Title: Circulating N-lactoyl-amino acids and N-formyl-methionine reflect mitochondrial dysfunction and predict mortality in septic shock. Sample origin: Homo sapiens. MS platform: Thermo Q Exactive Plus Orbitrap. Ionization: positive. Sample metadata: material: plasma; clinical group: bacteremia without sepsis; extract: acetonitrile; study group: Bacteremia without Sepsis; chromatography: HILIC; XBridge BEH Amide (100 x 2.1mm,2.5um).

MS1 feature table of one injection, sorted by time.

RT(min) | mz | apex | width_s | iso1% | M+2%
1.41 | 151.110 | 4.5e5 | 5 | - | -
1.41 | 125.071 | 2.7e5 | 5 | - | -
1.41 | 97.040 | 2.5e5 | 6 | - | -
1.43 | 115.075 | 2.7e5 | 17 | - | -
1.45 | 149.023 | 1.4e6 | 3 | - | -
1.45 | 80.049 | 1.2e6 | 7 | - | -
1.45 | 74.096 | 1.1e6 | 3 | - | -
1.45 | 110.060 | 7.8e5 | 3 | - | -
1.45 | 279.159 | 4.2e5 | 5 | - | -
1.45 | 111.092 | 2.6e5 | 5 | - | -
1.45 | 153.091 | 1.7e5 | 5 | - | -
1.47 | 149.071 | 1.2e6 | 5 | - | -
1.47 | 180.048 | 1.0e6 | 5 | - | -
1.47 | 88.076 | 9.5e5 | 5 | - | -
1.47 | 168.102 | 9.2e5 | 5 | - | -
1.47 | 136.076 | 7.9e5 | 8 | - | -
1.47 | 180.102 | 7.8e5 | 7 | - | -
1.47 | 311.277 | 5.8e5 | 3 | - | -
1.47 | 150.091 | 3.3e5 | 5 | - | -
1.47 | 179.027 | 3.2e5 | 5 | - | -
1.47 | 118.065 | 3.0e5 | 5 | - | -
1.47 | 136.021 | 2.9e5 | 7 | - | -
1.47 | 273.054 | 2.9e5 | 5 | - | -
1.47 | 130.086 | 2.9e5 | 5 | - | -
1.47 | 155.107 | 2.7e5 | 5 | - | -
1.47 | 122.096 | 2.4e5 | 5 | - | -
1.47 | 120.081 | 2.2e5 | 12 | - | -
1.47 | 300.142 | 2.2e5 | 5 | - | -
1.47 | 612.520 | 2.1e5 | 5 | - | -
1.47 | 392.091 | 1.9e5 | 5 | - | -
1.47 | 86.529 | 1.9e5 | 5 | - | -
1.47 | 138.055 | 1.8e5 | 3 | - | -
1.47 | 141.091 | 1.6e5 | 9 | - | -
1.47 | 86.096 | 1.4e5 | 10 | - | -
1.47 | 93.021 | 1.3e5 | 7 | - | -
1.47 | 100.112 | 1.1e5 | 6 | - | -
1.47 | 251.200 | 9.9e4 | 6 | - | -
1.48 | 368.104 | 1.0e6 | 5 | - | -
1.48 | 816.590 | 8.7e5 | 5 | 56 | -
1.48 | 87.173 | 6.3e5 | 5 | - | -
1.48 | 846.636 | 6.1e5 | 6 | 67 | -
1.48 | 830.567 | 4.9e5 | 5 | 54 | -
1.48 | 872.652 | 3.8e5 | 6 | - | -
1.48 | 309.227 | 3.7e5 | 5 | - | -
1.48 | 262.038 | 3.5e5 | 5 | - | -
1.48 | 316.111 | 2.9e5 | 5 | - | -
1.48 | 98.984 | 2.6e5 | 5 | - | -
1.48 | 384.078 | 2.6e5 | 5 | - | -
1.48 | 325.248 | 2.6e5 | 5 | - | -
1.48 | 131.107 | 2.1e5 | 5 | - | -
1.48 | 858.600 | 1.8e5 | 5 | - | -
1.48 | 166.144 | 1.6e5 | 5 | - | -
1.48 | 336.165 | 1.5e5 | 7 | - | -
1.50 | 149.117 | 1.1e6 | 7 | - | -
1.50 | 848.652 | 1.0e6 | 8 | 58 | -
1.50 | 850.667 | 9.8e5 | 8 | 38 | 23
1.50 | 780.589 | 9.6e5 | 7 | 55 | -
1.50 | 90.065 | 9.5e5 | 7 | - | -
1.50 | 89.841 | 9.2e5 | 6 | - | -
1.50 | 85.173 | 7.4e5 | 6 | - | -
1.50 | 764.558 | 6.9e5 | 5 | 55 | -
1.50 | 88.399 | 6.8e5 | 6 | - | -
1.50 | 876.682 | 5.9e5 | 10 | 65 | -
1.50 | 804.552 | 5.0e5 | 5 | 62 | -
1.50 | 88.064 | 4.7e5 | 5 | - | -
1.50 | 878.698 | 4.6e5 | 13 | - | -
1.50 | 90.176 | 4.6e5 | 6 | - | -
1.50 | 874.666 | 4.5e5 | 7 | 73 | -
1.50 | 89.952 | 4.0e5 | 5 | - | -
1.50 | 222.112 | 3.8e5 | 5 | - | -
1.50 | 286.238 | 3.7e5 | 8 | - | -
1.50 | 85.285 | 3.2e5 | 5 | - | -
1.50 | 251.185 | 3.1e5 | 7 | - | -
1.50 | 89.728 | 3.0e5 | 3 | - | -
1.50 | 774.542 | 3.0e5 | 5 | - | -
1.50 | 85.508 | 2.7e5 | 5 | - | -
1.50 | 181.043 | 2.5e5 | 6 | - | -
1.50 | 778.573 | 2.2e5 | 7 | - | -
1.50 | 205.097 | 2.1e5 | 8 | - | -
1.50 | 88.175 | 2.0e5 | 5 | - | -
1.50 | 776.558 | 2.0e5 | 5 | - | -
1.50 | 91.178 | 1.7e5 | 6 | - | -
1.50 | 296.139 | 1.4e5 | 8 | - | -
1.50 | 902.696 | 1.3e5 | 7 | - | -
1.52 | 750.543 | 5.5e5 | 7 | 38 | -
1.52 | 343.190 | 5.3e5 | 7 | 34 | -
1.52 | 748.526 | 3.6e5 | 5 | - | -
1.52 | 724.526 | 2.5e5 | 6 | - | -
1.52 | 87.621 | 2.3e5 | 7 | - | -
1.52 | 796.583 | 2.2e5 | 8 | - | -
1.52 | 740.558 | 1.6e5 | 6 | - | -
1.54 | 292.190 | 1.3e6 | 6 | - | -
1.54 | 770.567 | 4.3e5 | 7 | 59 | -
1.54 | 798.597 | 3.2e5 | 8 | 71 | -
1.54 | 754.538 | 2.9e5 | 8 | 63 | -
1.54 | 752.558 | 2.8e5 | 7 | - | -
1.54 | 184.067 | 2.5e5 | 12 | - | -
1.54 | 285.133 | 2.1e5 | 9 | - | -
1.54 | 325.179 | 2.0e5 | 5 | - | -
1.54 | 816.622 | 1.9e5 | 19 | - | -
